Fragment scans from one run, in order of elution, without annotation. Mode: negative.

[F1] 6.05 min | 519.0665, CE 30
strong (>30%): 479.8710 349.0105 348.0154 347.2368 116.9300

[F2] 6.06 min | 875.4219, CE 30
strong (>30%): 473.2829
medium (5-30%): 474.2854
weak (<5%): 116.9290

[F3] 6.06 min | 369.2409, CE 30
strong (>30%): 323.3348 234.1717 185.4429 132.7594 105.2634 91.2538 89.8454 84.4552 72.1772 59.4553 59.3342

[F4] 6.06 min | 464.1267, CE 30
strong (>30%): 61.9885

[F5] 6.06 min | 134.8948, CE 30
strong (>30%): 134.8949
weak (<5%): 99.9256

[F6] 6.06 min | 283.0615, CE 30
strong (>30%): 283.0617
medium (5-30%): 268.0383
weak (<5%): 188.1876

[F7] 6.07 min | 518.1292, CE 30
strong (>30%): 349.0122 348.0146 347.0105 149.0817 129.1171 69.0690

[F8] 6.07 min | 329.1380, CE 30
strong (>30%): 221.7329 137.6927 87.1163 72.5015

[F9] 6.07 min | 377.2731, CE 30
strong (>30%): 331.2670 266.9706 135.8337 109.8513 91.0596

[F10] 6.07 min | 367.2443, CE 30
strong (>30%): 248.5781 154.4453 151.7697 102.2472 60.5045 58.4683

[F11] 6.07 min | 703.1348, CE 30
strong (>30%): 497.0755 473.2838 457.0673 437.0635 417.0522 397.0458 284.2698 281.2487 267.2319 255.2336 253.2173 233.9307 99.0507

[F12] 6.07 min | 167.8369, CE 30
strong (>30%): 132.8682
medium (5-30%): 167.8372 158.2924 74.1615

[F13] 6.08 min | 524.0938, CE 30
strong (>30%): 391.2354 61.9885
medium (5-30%): 469.2140 392.2368 231.8350
weak (<5%): 152.9972 149.1015

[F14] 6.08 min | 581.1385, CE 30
strong (>30%): 116.9286
medium (5-30%): 535.1386 415.0948 395.0885 385.2259 375.0823 355.0768 347.9967 255.2330 254.2223 253.2178 163.8775 152.9975 117.9289 100.9614 78.9595 61.9886

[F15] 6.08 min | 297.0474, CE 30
strong (>30%): 297.0477 281.0173
medium (5-30%): 278.2214 264.9861 149.0101

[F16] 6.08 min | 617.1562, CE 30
strong (>30%): 518.2150 467.8600 85.6948 79.9137

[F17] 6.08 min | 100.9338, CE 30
strong (>30%): 100.9339
weak (<5%): 73.0297

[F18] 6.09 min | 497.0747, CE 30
strong (>30%): 461.0986
medium (5-30%): 462.1015 373.4039 361.9370 195.8089

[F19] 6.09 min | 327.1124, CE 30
strong (>30%): 281.2851 212.8266 149.8515 114.9276

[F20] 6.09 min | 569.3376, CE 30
strong (>30%): 391.2349
medium (5-30%): 505.3243 392.2384
weak (<5%): 523.3326 479.5431 474.5323

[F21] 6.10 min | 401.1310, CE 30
strong (>30%): 269.0342
medium (5-30%): 270.0344 251.0239

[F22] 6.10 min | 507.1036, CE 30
strong (>30%): 461.0989
medium (5-30%): 462.1016 329.0000
weak (<5%): 347.0096 321.9395 217.2243 158.8624 135.1098

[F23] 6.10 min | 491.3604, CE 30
strong (>30%): 433.2639
medium (5-30%): 434.2665

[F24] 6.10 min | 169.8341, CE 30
strong (>30%): 169.8341 134.8658 132.8679
medium (5-30%): 125.0249 88.9965

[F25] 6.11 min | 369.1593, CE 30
strong (>30%): 323.3323 168.9895
medium (5-30%): 323.1555 218.9863 209.0671 118.9921 63.9773

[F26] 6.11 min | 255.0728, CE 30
strong (>30%): 182.5590 152.6137 149.3619 129.8797 58.5351

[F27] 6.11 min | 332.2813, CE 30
strong (>30%): 154.9487 118.9960 52.9284

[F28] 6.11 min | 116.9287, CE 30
strong (>30%): 116.9288
weak (<5%): 99.9259

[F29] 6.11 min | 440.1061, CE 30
strong (>30%): 271.0307 270.0361 269.0356
medium (5-30%): 240.8406 178.0129 82.0884

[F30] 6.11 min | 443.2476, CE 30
strong (>30%): 427.2182 359.1548
medium (5-30%): 428.2229 254.5505 77.2892 51.3829 51.1428
weak (<5%): 151.2406 136.5347

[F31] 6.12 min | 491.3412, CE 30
strong (>30%): 433.2639
medium (5-30%): 434.2649

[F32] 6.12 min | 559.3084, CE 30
strong (>30%): 391.2340
medium (5-30%): 515.3960 380.8327 333.1833 61.9885

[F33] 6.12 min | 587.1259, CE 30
strong (>30%): 461.0984 419.0508 61.9886
medium (5-30%): 420.0519 158.8359 92.8690 76.0211

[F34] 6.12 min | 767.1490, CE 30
strong (>30%): 713.1261 599.0480 521.0794 461.0595 441.0535 353.3444 303.2343 283.2644 277.2181 152.9962
medium (5-30%): 541.0868 503.0551 481.0632 235.9317 105.8780

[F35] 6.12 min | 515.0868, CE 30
strong (>30%): 347.0115
medium (5-30%): 469.2156 461.0991 383.1208 206.0666

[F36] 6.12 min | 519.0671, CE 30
strong (>30%): 349.0103 341.0736 116.9288
medium (5-30%): 463.1030 392.8242 383.1208 348.0138 347.0147 301.0730 61.9887

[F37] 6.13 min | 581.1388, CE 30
strong (>30%): 260.1018 239.8693 70.5837 67.3075 65.5655

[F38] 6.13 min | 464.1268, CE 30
strong (>30%): 61.9885

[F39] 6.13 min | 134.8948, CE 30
strong (>30%): 134.8950
medium (5-30%): 134.8674
weak (<5%): 134.9384 134.0478

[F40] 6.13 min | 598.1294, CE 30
strong (>30%): 446.4436 106.2255 96.9105 86.3065 70.9556

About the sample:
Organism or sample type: Chryseobacterium timonianum
MS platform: Thermo Orbitrap Exploris 120
Preparation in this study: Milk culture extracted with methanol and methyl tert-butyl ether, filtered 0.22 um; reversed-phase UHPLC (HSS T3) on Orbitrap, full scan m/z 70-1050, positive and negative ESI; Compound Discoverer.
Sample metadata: group: psychrophile; treatment: psychrophilic isolate inoculated, 6.5 C for 10 days; material: sterilized milk culture; method: negative ion mode; strain: isolate G5
Study: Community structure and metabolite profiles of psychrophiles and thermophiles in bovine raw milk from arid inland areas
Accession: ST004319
